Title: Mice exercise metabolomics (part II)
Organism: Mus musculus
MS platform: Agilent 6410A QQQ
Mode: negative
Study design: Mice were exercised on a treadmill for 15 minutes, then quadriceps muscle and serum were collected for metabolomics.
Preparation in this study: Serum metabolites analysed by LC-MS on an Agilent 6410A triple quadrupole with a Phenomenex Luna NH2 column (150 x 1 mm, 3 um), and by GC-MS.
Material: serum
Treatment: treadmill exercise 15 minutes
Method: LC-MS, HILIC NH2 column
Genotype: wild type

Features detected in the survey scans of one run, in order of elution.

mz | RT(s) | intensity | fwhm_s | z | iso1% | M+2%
173.002 | 898 | 8.6e2 | 13 | - | - | -
263.046 | 898 | 8.1e2 | 20 | - | - | -
116.963 | 900 | 2.1e3 | 85 | - | - | -
230.847 | 900 | 1.6e3 | 55 | - | - | -
302.783 | 900 | 1.5e3 | 60 | - | - | -
195.812 | 902 | 1.7e3 | 7 | - | - | -
143.110 | 902 | 1.1e3 | 133 | - | - | -
136.934 | 902 | 1.1e3 | 53 | - | - | -
110.902 | 903 | 2.0e3 | 74 | - | - | -
246.817 | 904 | 9.1e2 | 10 | - | - | -
124.010 | 906 | 1.1e3 | 10 | - | - | -
206.871 | 906 | 1.0e3 | 26 | - | - | -
154.945 | 907 | 2.8e3 | 28 | - | - | -
225.101 | 908 | 1.5e3 | 38 | - | - | -
283.266 | 909 | 2.1e3 | 57 | 1 | 28 | -
274.055 | 910 | 1.5e3 | 12 | - | - | -
635.355 | 910 | 9.2e2 | 9 | - | - | -
455.922 | 911 | 2.0e3 | 14 | - | - | -
366.019 | 911 | 1.4e3 | 14 | - | - | -
383.992 | 911 | 1.2e3 | 12 | - | - | -
439.945 | 911 | 8.7e2 | 13 | - | - | -
493.892 | 912 | 2.9e3 | 14 | - | - | -
491.899 | 912 | 2.3e3 | 14 | - | - | -
546.209 | 912 | 1.4e3 | 7 | 2 | 50 | -
477.918 | 912 | 9.4e2 | 16 | - | - | -
800.963 | 912 | 9.1e2 | 10 | 1 | 33 | 101
143.048 | 913 | 2.9e3 | 12 | - | - | -
401.993 | 913 | 2.8e3 | 13 | 1 | 16 | 60
128.037 | 913 | 2.5e3 | 11 | - | - | -
727.029 | 913 | 2.1e3 | 11 | 1 | 35 | 39
288.067 | 913 | 2.0e3 | 18 | - | - | -
487.285 | 913 | 1.9e3 | 57 | - | - | -
228.100 | 913 | 1.6e3 | 15 | - | - | -
380.012 | 913 | 1.5e3 | 17 | - | - | -
457.915 | 913 | 1.5e3 | 16 | - | - | -
1093.419 | 913 | 1.3e3 | 8 | 1 | 36 | -
503.275 | 913 | 1.1e3 | 54 | - | - | -
673.095 | 913 | 1.1e3 | 10 | - | - | -
475.918 | 913 | 1.0e3 | 7 | - | - | -
689.073 | 914 | 3.4e3 | 10 | 1 | 32 | 31
254.073 | 914 | 1.7e3 | 16 | 1 | 23 | -
331.108 | 914 | 1.3e3 | 20 | - | - | -
495.887 | 914 | 1.2e3 | 16 | - | - | -
330.074 | 914 | 1.1e3 | 10 | - | - | -
567.826 | 914 | 1.0e3 | 15 | - | - | -
531.848 | 914 | 9.8e2 | 15 | - | - | -
635.141 | 914 | 9.0e2 | 9 | - | - | -
160.009 | 914 | 8.9e2 | 15 | - | - | -
711.053 | 914 | 8.9e2 | 12 | - | - | -
515.284 | 914 | 8.8e2 | 27 | - | - | -
177.037 | 915 | 1.2e3 | 7 | - | - | -
501.262 | 915 | 8.6e2 | 11 | - | - | -
134.897 | 916 | 1.8e3 | 49 | - | - | -
418.968 | 916 | 1.6e3 | 14 | - | - | -
475.925 | 916 | 1.0e3 | 6 | - | - | -
513.295 | 916 | 9.7e2 | 29 | - | - | -
304.062 | 916 | 9.4e2 | 20 | - | - | -
421.955 | 917 | 1.2e3 | 8 | - | - | -
197.813 | 918 | 2.3e3 | 7 | - | - | -
752.123 | 919 | 1.7e3 | 10 | 1 | 26 | -
470.259 | 919 | 1.3e3 | 58 | - | - | -
714.167 | 920 | 3.4e3 | 11 | 1 | 30 | -
489.279 | 920 | 1.4e3 | 63 | - | - | -
310.799 | 921 | 1.4e3 | 6 | - | - | -
210.928 | 921 | 1.3e3 | 6 | - | - | -
230.850 | 921 | 1.0e3 | 23 | - | - | -
388.133 | 921 | 9.8e2 | 38 | - | - | -
261.059 | 922 | 1.5e3 | 61 | - | - | -
401.991 | 922 | 1.4e3 | 8 | - | - | -
256.235 | 922 | 9.7e2 | 6 | - | - | -
327.022 | 922 | 8.5e2 | 17 | - | - | -
286.911 | 923 | 1.1e3 | 18 | - | - | -
283.267 | 924 | 2.2e3 | 11 | - | - | -
288.911 | 924 | 8.4e2 | 9 | - | - | -
112.900 | 925 | 8.3e2 | 11 | - | - | -
195.813 | 928 | 2.4e3 | 54 | - | - | -
345.090 | 928 | 1.7e3 | 22 | - | - | -
248.045 | 928 | 1.4e3 | 50 | - | - | -
136.894 | 928 | 1.1e3 | 25 | - | - | -
433.291 | 929 | 9.0e2 | 8 | - | - | -
172.887 | 929 | 8.3e2 | 14 | - | - | -
417.213 | 930 | 2.2e3 | 10 | - | - | -
343.215 | 930 | 9.9e2 | 6 | - | - | -
114.980 | 930 | 8.9e2 | 18 | - | - | -
403.197 | 931 | 1.7e3 | 10 | - | - | -
136.936 | 931 | 1.6e3 | 11 | - | - | -
199.806 | 931 | 1.5e3 | 42 | - | - | -
318.079 | 931 | 1.1e3 | 25 | - | - | -
389.177 | 931 | 9.2e2 | 8 | - | - | -
258.923 | 932 | 9.4e2 | 59 | - | - | -
515.288 | 932 | 8.0e2 | 22 | - | - | -
283.264 | 933 | 2.0e3 | 8 | - | - | -
315.183 | 933 | 1.4e3 | 6 | - | - | -
339.036 | 933 | 1.2e3 | 33 | - | - | -
329.198 | 933 | 8.0e2 | 9 | - | - | -
327.020 | 934 | 9.3e2 | 7 | - | - | -
294.825 | 934 | 8.7e2 | 16 | - | - | -
199.810 | 935 | 1.1e3 | 17 | - | - | -
272.094 | 935 | 1.0e3 | 11 | - | - | -
256.237 | 935 | 9.9e2 | 11 | - | - | -
461.262 | 935 | 8.3e2 | 17 | 1 | 34 | -
197.810 | 936 | 3.0e3 | 46 | - | - | -
208.936 | 936 | 2.1e3 | 28 | - | - | -
162.841 | 936 | 1.7e3 | 48 | - | - | -
261.058 | 937 | 1.6e3 | 10 | - | - | -
228.851 | 937 | 1.3e3 | 27 | - | - | -
310.799 | 937 | 1.1e3 | 8 | - | - | -
171.141 | 937 | 1.1e3 | 29 | - | - | -
238.862 | 938 | 1.0e3 | 36 | - | - | -
330.080 | 938 | 8.3e2 | 7 | - | - | -
488.276 | 940 | 8.2e2 | 20 | - | - | -
192.959 | 940 | 8.2e2 | 34 | - | - | -
274.058 | 941 | 1.8e3 | 31 | - | - | -
250.984 | 941 | 9.4e2 | 19 | - | - | -
288.916 | 941 | 9.0e2 | 12 | - | - | -
259.129 | 942 | 9.8e2 | 13 | - | - | -
331.109 | 942 | 9.7e2 | 27 | - | - | -
114.984 | 942 | 8.3e2 | 9 | - | - | -
263.051 | 944 | 8.8e2 | 11 | - | - | -
134.930 | 945 | 1.1e3 | 10 | - | - | -
136.897 | 945 | 1.0e3 | 16 | - | - | -
203.071 | 945 | 8.3e2 | 16 | - | - | -
245.118 | 946 | 1.3e3 | 7 | - | - | -
217.089 | 946 | 9.1e2 | 7 | - | - | -
115.080 | 946 | 8.5e2 | 35 | - | - | -
283.267 | 947 | 2.1e3 | 28 | - | - | -
232.927 | 948 | 3.1e3 | 40 | - | - | -
134.899 | 948 | 2.8e3 | 43 | - | - | -
399.100 | 948 | 2.1e3 | 8 | - | - | -
433.297 | 948 | 1.0e3 | 26 | - | - | -
327.025 | 948 | 8.7e2 | 10 | - | - | -
157.126 | 949 | 1.6e3 | 21 | - | - | -
285.102 | 949 | 1.2e3 | 59 | - | - | -
294.823 | 949 | 9.8e2 | 18 | - | - | -
330.080 | 949 | 8.3e2 | 19 | - | - | -
274.055 | 950 | 1.5e3 | 17 | - | - | -
263.115 | 950 | 8.8e2 | 8 | - | - | -
154.948 | 951 | 3.1e3 | 27 | - | - | -
208.938 | 951 | 2.5e3 | 18 | - | - | -
312.795 | 951 | 9.7e2 | 19 | - | - | -
124.010 | 951 | 8.8e2 | 15 | - | - | -
304.777 | 951 | 8.3e2 | 13 | - | - | -
288.911 | 951 | 8.1e2 | 27 | - | - | -
189.058 | 953 | 1.5e3 | 9 | - | - | -
156.992 | 953 | 1.3e3 | 13 | - | - | -
325.169 | 953 | 1.2e3 | 12 | - | - | -
233.081 | 953 | 9.9e2 | 9 | - | - | -
327.018 | 953 | 9.0e2 | 17 | - | - | -
141.018 | 953 | 8.7e2 | 13 | - | - | -
243.162 | 953 | 8.6e2 | 10 | - | - | -
188.058 | 954 | 3.8e3 | 7 | - | - | -
261.062 | 954 | 1.3e3 | 16 | - | - | -
250.980 | 955 | 9.7e2 | 5 | - | - | -
255.237 | 956 | 3.9e3 | 6 | 1 | 28 | -
130.054 | 956 | 3.4e3 | 9 | - | - | -
205.073 | 956 | 1.2e3 | 8 | - | - | -
88.042 | 956 | 1.0e3 | 4 | - | - | -
116.964 | 957 | 1.3e3 | 32 | - | - | -
136.936 | 957 | 1.1e3 | 17 | - | - | -
112.898 | 957 | 9.0e2 | 16 | - | - | -
211.058 | 958 | 2.2e3 | 6 | - | - | -
286.914 | 958 | 1.6e3 | 40 | 1 | 22 | -
127.045 | 958 | 8.7e2 | 6 | - | - | -
215.131 | 959 | 1.5e3 | 6 | - | - | -
159.069 | 959 | 8.4e2 | 6 | - | - | -
238.983 | 960 | 1.3e3 | 7 | - | - | -
204.042 | 961 | 2.0e3 | 6 | - | - | -
210.927 | 961 | 1.8e3 | 32 | - | - | -
126.060 | 961 | 1.2e3 | 6 | - | - | -
199.813 | 962 | 1.1e3 | 19 | - | - | -
651.105 | 962 | 9.5e2 | 7 | - | - | -
313.051 | 962 | 8.7e2 | 8 | - | - | -
157.002 | 963 | 1.6e3 | 12 | - | - | -
60.998 | 963 | 1.4e3 | 53 | - | - | -
148.044 | 963 | 1.0e3 | 7 | - | - | -
160.851 | 963 | 9.6e2 | 11 | - | - | -
110.909 | 964 | 1.5e3 | 11 | - | - | -
193.065 | 964 | 9.3e2 | 13 | - | - | -
689.069 | 964 | 9.1e2 | 6 | - | - | -
256.248 | 964 | 9.0e2 | 7 | - | - | -
600.117 | 965 | 3.3e3 | 9 | 1 | 24 | -
236.872 | 965 | 2.8e3 | 14 | - | - | -
157.134 | 965 | 1.7e3 | 10 | - | - | -
197.819 | 965 | 1.5e3 | 9 | - | - | -
117.026 | 965 | 1.4e3 | 8 | - | - | -
307.090 | 965 | 1.0e3 | 9 | - | - | -
176.057 | 965 | 1.0e3 | 12 | - | - | -
72.979 | 965 | 1.0e3 | 9 | - | - | -
806.991 | 965 | 8.3e2 | 166 | - | - | -
174.992 | 966 | 1.5e3 | 7 | - | - | -
116.971 | 966 | 1.2e3 | 12 | - | - | -
629.140 | 966 | 1.0e3 | 7 | - | - | -
170.981 | 967 | 2.6e3 | 8 | - | - | -
74.033 | 967 | 2.1e3 | 8 | - | - | -
236.999 | 967 | 1.9e3 | 10 | - | - | -
275.033 | 967 | 1.9e3 | 5 | - | - | -
244.913 | 967 | 1.2e3 | 6 | - | - | -
73.000 | 967 | 8.1e2 | 8 | - | - | -
228.857 | 967 | 8.1e2 | 23 | - | - | -
624.057 | 968 | 3.5e3 | 9 | 1 | 25 | 12
136.038 | 968 | 1.7e3 | 9 | - | - | -
279.047 | 968 | 1.4e3 | 9 | - | - | -
982.996 | 969 | 1.6e3 | 186 | 1 | 21 | -
1040.037 | 969 | 1.3e3 | 13 | 1 | 22 | -
188.991 | 969 | 1.1e3 | 9 | - | - | -
536.079 | 969 | 8.4e2 | 9 | - | - | -
59.019 | 970 | 3.0e3 | 53 | - | - | -
564.070 | 970 | 1.7e3 | 7 | - | - | -
188.913 | 970 | 1.4e3 | 18 | - | - | -
210.030 | 970 | 9.6e2 | 5 | - | - | -
152.055 | 970 | 8.1e2 | 8 | - | - | -
112.052 | 971 | 1.7e3 | 10 | - | - | -
433.302 | 971 | 1.1e3 | 25 | - | - | -
610.042 | 971 | 1.0e3 | 7 | - | - | -
542.074 | 971 | 8.7e2 | 7 | - | - | -
230.859 | 971 | 8.2e2 | 8 | - | - | -
256.245 | 973 | 9.5e2 | 7 | - | - | -
644.035 | 974 | 3.0e3 | 9 | - | - | -
283.272 | 974 | 1.8e3 | 13 | - | - | -
108.911 | 974 | 1.1e3 | 15 | - | - | -
286.973 | 975 | 2.0e3 | 9 | - | - | -
560.085 | 975 | 1.7e3 | 8 | - | - | -
197.814 | 975 | 1.7e3 | 18 | - | - | -
300.057 | 975 | 1.0e3 | 7 | - | - | -
306.998 | 975 | 9.2e2 | 6 | - | - | -
378.881 | 975 | 9.1e2 | 11 | - | - | -
154.954 | 976 | 3.2e3 | 17 | - | - | -
230.021 | 976 | 2.3e3 | 11 | - | - | -
171.012 | 976 | 2.0e3 | 8 | - | - | -
459.037 | 976 | 1.8e3 | 6 | - | - | -
160.847 | 976 | 1.2e3 | 12 | - | - | -
231.021 | 976 | 1.1e3 | 6 | - | - | -
496.992 | 976 | 1.1e3 | 8 | - | - | -
288.914 | 976 | 1.1e3 | 8 | - | - | -
376.883 | 976 | 1.1e3 | 8 | - | - | -
115.008 | 977 | 3.7e3 | 10 | - | - | -
248.981 | 977 | 3.5e3 | 9 | - | - | -
211.006 | 977 | 1.8e3 | 7 | - | - | -
136.940 | 977 | 9.2e2 | 4 | - | - | -
193.061 | 977 | 8.5e2 | 6 | - | - | -
248.977 | 978 | 3.4e3 | 14 | - | - | -
236.867 | 978 | 2.4e3 | 13 | - | - | -
305.055 | 978 | 8.6e2 | 15 | - | - | -
340.979 | 978 | 8.5e2 | 5 | - | - | -
249.041 | 979 | 3.2e3 | 13 | - | - | -
338.978 | 979 | 2.5e3 | 8 | - | - | -
78.966 | 979 | 1.6e3 | 9 | - | - | -
220.894 | 979 | 1.5e3 | 13 | - | - | -
261.061 | 979 | 1.5e3 | 25 | - | - | -
349.053 | 979 | 1.4e3 | 8 | - | - | -
116.967 | 979 | 1.3e3 | 6 | - | - | -
259.028 | 980 | 3.1e3 | 6 | - | - | -
125.006 | 980 | 1.7e3 | 8 | - | - | -
289.035 | 980 | 8.9e2 | 10 | - | - | -
880.021 | 980 | 8.4e2 | 91 | - | - | -
822.107 | 981 | 1.7e3 | 8 | 1 | 36 | -
172.077 | 981 | 9.9e2 | 8 | - | - | -
127.082 | 982 | 3.4e3 | 6 | - | - | -
603.008 | 982 | 2.4e3 | 8 | 1 | 22 | -
274.055 | 982 | 1.4e3 | 7 | - | - | -
171.141 | 982 | 1.3e3 | 9 | - | - | -
162.844 | 982 | 9.9e2 | 12 | - | - | -
489.287 | 982 | 9.8e2 | 21 | - | - | -
286.915 | 983 | 2.6e3 | 32 | - | - | -
489.279 | 983 | 1.0e3 | 11 | - | - | -
143.112 | 983 | 9.8e2 | 31 | - | - | -
174.959 | 983 | 8.3e2 | 16 | - | - | -
208.940 | 984 | 3.7e3 | 17 | - | - | -
210.934 | 984 | 2.5e3 | 25 | - | - | -
241.151 | 984 | 1.2e3 | 12 | - | - | -
208.857 | 984 | 1.1e3 | 8 | - | - | -
118.949 | 985 | 1.4e3 | 6 | - | - | -
192.963 | 985 | 1.1e3 | 12 | - | - | -
174.051 | 985 | 9.8e2 | 15 | - | - | -
114.930 | 986 | 1.2e3 | 41 | - | - | -
982.013 | 987 | 3.0e3 | 323 | - | - | -
395.979 | 987 | 2.3e3 | 6 | - | - | -
420.014 | 987 | 1.3e3 | 4 | - | - | -
115.080 | 987 | 9.8e2 | 45 | - | - | -
360.003 | 988 | 1.9e3 | 8 | - | - | -
397.972 | 989 | 1.5e3 | 9 | - | - | -
596.022 | 989 | 1.4e3 | 25 | 1 | 22 | -
156.994 | 989 | 1.3e3 | 15 | - | - | -
344.034 | 989 | 1.2e3 | 13 | - | - | -
263.053 | 989 | 9.6e2 | 19 | - | - | -
141.019 | 989 | 8.7e2 | 57 | - | - | -
294.825 | 989 | 8.5e2 | 15 | - | - | -
174.054 | 989 | 8.0e2 | 12 | - | - | -
283.269 | 990 | 1.9e3 | 17 | 1 | 22 | -
250.982 | 990 | 1.1e3 | 12 | - | - | -
274.059 | 991 | 1.6e3 | 13 | - | - | -
470.262 | 991 | 1.0e3 | 24 | - | - | -
664.123 | 991 | 8.1e2 | 8 | - | - | -
112.899 | 991 | 8.0e2 | 20 | - | - | -
72.974 | 992 | 9.6e2 | 31 | - | - | -
156.920 | 992 | 9.0e2 | 13 | - | - | -
116.964 | 993 | 1.2e3 | 30 | - | - | -
489.286 | 993 | 1.2e3 | 7 | - | - | -
173.964 | 993 | 9.5e2 | 28 | - | - | -
515.283 | 993 | 8.5e2 | 20 | - | - | -
138.981 | 993 | 8.4e2 | 20 | - | - | -
327.020 | 993 | 8.1e2 | 16 | - | - | -
236.865 | 994 | 2.5e3 | 24 | - | - | -
331.109 | 995 | 1.2e3 | 9 | - | - | -
436.914 | 995 | 1.1e3 | 9 | - | - | -
276.051 | 995 | 9.1e2 | 10 | - | - | -
234.927 | 995 | 8.6e2 | 18 | - | - | -
317.979 | 995 | 8.3e2 | 9 | - | - | -
208.938 | 996 | 3.7e3 | 22 | - | - | -
248.975 | 996 | 3.1e3 | 23 | - | - | -
325.031 | 996 | 2.7e3 | 9 | 1 | 18 | -
274.055 | 996 | 1.9e3 | 12 | - | - | -
380.988 | 996 | 1.3e3 | 9 | - | - | -
401.010 | 996 | 1.3e3 | 9 | - | - | -
110.904 | 996 | 1.2e3 | 29 | - | - | -
345.014 | 996 | 1.2e3 | 8 | - | - | -
280.027 | 996 | 1.0e3 | 7 | - | - | -
418.944 | 996 | 9.4e2 | 8 | - | - | -
647.067 | 996 | 8.4e2 | 6 | - | - | -
472.889 | 996 | 8.1e2 | 7 | - | - | -
398.956 | 997 | 2.7e3 | 8 | 1 | 14 | -
434.921 | 997 | 2.0e3 | 9 | - | - | -
670.091 | 997 | 1.4e3 | 6 | - | - | -
211.004 | 997 | 1.2e3 | 8 | - | - | -
345.093 | 998 | 1.4e3 | 33 | - | - | -
208.073 | 998 | 1.2e3 | 12 | - | - | -
472.961 | 998 | 1.0e3 | 7 | - | - | -
337.060 | 998 | 1.0e3 | 8 | - | - | -
433.297 | 998 | 1.0e3 | 55 | - | - | -
723.064 | 998 | 8.1e2 | 5 | - | - | -
435.009 | 999 | 3.8e3 | 8 | - | - | -
132.941 | 999 | 2.4e3 | 59 | - | - | -
421.984 | 999 | 2.3e3 | 8 | - | - | -
261.062 | 999 | 1.3e3 | 6 | - | - | -
404.017 | 999 | 1.3e3 | 7 | - | - | -
708.132 | 999 | 1.3e3 | 4 | - | - | -
693.117 | 999 | 1.1e3 | 5 | - | - | -
406.012 | 999 | 1.0e3 | 8 | - | - | -
495.916 | 999 | 8.9e2 | 6 | - | - | -
493.922 | 999 | 8.4e2 | 5 | - | - | -
459.943 | 999 | 8.2e2 | 5 | - | - | -
437.003 | 1000 | 1.9e3 | 8 | - | - | -
138.944 | 1000 | 1.5e3 | 38 | - | - | -
457.946 | 1000 | 1.4e3 | 8 | - | - | -
489.279 | 1000 | 1.3e3 | 11 | - | - | -
419.032 | 1000 | 1.0e3 | 6 | - | - | -
513.300 | 1000 | 9.5e2 | 32 | - | - | -
329.093 | 1000 | 8.3e2 | 10 | - | - | -
501.265 | 1000 | 8.3e2 | 18 | - | - | -
210.929 | 1001 | 2.1e3 | 19 | - | - | -
283.266 | 1001 | 2.0e3 | 86 | - | - | -
160.845 | 1001 | 1.2e3 | 14 | - | - | -
162.842 | 1001 | 1.1e3 | 12 | - | - | -
424.031 | 1001 | 9.5e2 | 7 | - | - | -
94.985 | 1002 | 1.0e3 | 29 | - | - | -
192.907 | 1002 | 8.0e2 | 14 | - | - | -
220.891 | 1003 | 1.5e3 | 22 | - | - | -
254.986 | 1003 | 1.3e3 | 5 | - | - | -
108.906 | 1003 | 1.1e3 | 32 | - | - | -
257.824 | 1003 | 8.2e2 | 7 | - | - | -
197.810 | 1004 | 2.9e3 | 10 | - | - | -
503.275 | 1004 | 1.1e3 | 26 | - | - | -
199.808 | 1004 | 1.1e3 | 13 | - | - | -
1194.778 | 1005 | 2.5e3 | 8 | - | - | -
195.814 | 1005 | 2.5e3 | 10 | - | - | -
1189.367 | 1006 | 2.9e3 | 8 | - | - | -
1193.287 | 1006 | 2.0e3 | 8 | - | - | -
1191.485 | 1006 | 1.7e3 | 9 | - | - | -
188.905 | 1006 | 1.2e3 | 16 | - | - | -
133.012 | 1006 | 1.1e3 | 15 | - | - | -
110.900 | 1006 | 8.5e2 | 5 | - | - | -
1191.064 | 1007 | 3.4e3 | 6 | - | - | -
1191.167 | 1007 | 2.7e3 | 16 | - | - | -
261.059 | 1007 | 1.2e3 | 14 | - | - | -
156.992 | 1007 | 1.1e3 | 25 | - | - | -
193.057 | 1007 | 8.0e2 | 25 | - | - | -
1185.483 | 1008 | 3.5e3 | 9 | - | - | -
1189.491 | 1008 | 2.3e3 | 7 | - | - | -
1187.704 | 1008 | 1.9e3 | 9 | - | - | -
1194.970 | 1008 | 1.7e3 | 8 | - | - | -
1189.667 | 1008 | 1.2e3 | 5 | - | - | -
1187.882 | 1008 | 1.2e3 | 10 | - | - | -
1077.718 | 1009 | 3.7e3 | 10 | - | - | -
987.897 | 1009 | 2.4e3 | 12 | - | - | -
346.798 | 1009 | 8.2e2 | 9 | - | - | -
1185.770 | 1010 | 2.0e3 | 14 | - | - | -
1187.690 | 1010 | 1.9e3 | 10 | - | - | -
157.126 | 1010 | 1.8e3 | 133 | - | - | -
143.111 | 1010 | 9.9e2 | 19 | - | - | -
212.909 | 1010 | 9.6e2 | 8 | - | - | -
249.036 | 1011 | 1.9e3 | 11 | - | - | -
171.139 | 1011 | 9.3e2 | 29 | - | - | -
426.788 | 1011 | 8.2e2 | 6 | - | - | -
308.831 | 1012 | 1.0e3 | 6 | - | - | -
208.075 | 1012 | 8.4e2 | 11 | - | - | -
1089.890 | 1013 | 2.6e3 | 18 | - | - | -
190.895 | 1013 | 1.5e3 | 14 | - | - | -
1095.007 | 1013 | 1.4e3 | 7 | - | - | -
361.080 | 1013 | 1.2e3 | 7 | - | - | -
1095.246 | 1013 | 1.1e3 | 7 | - | - | -
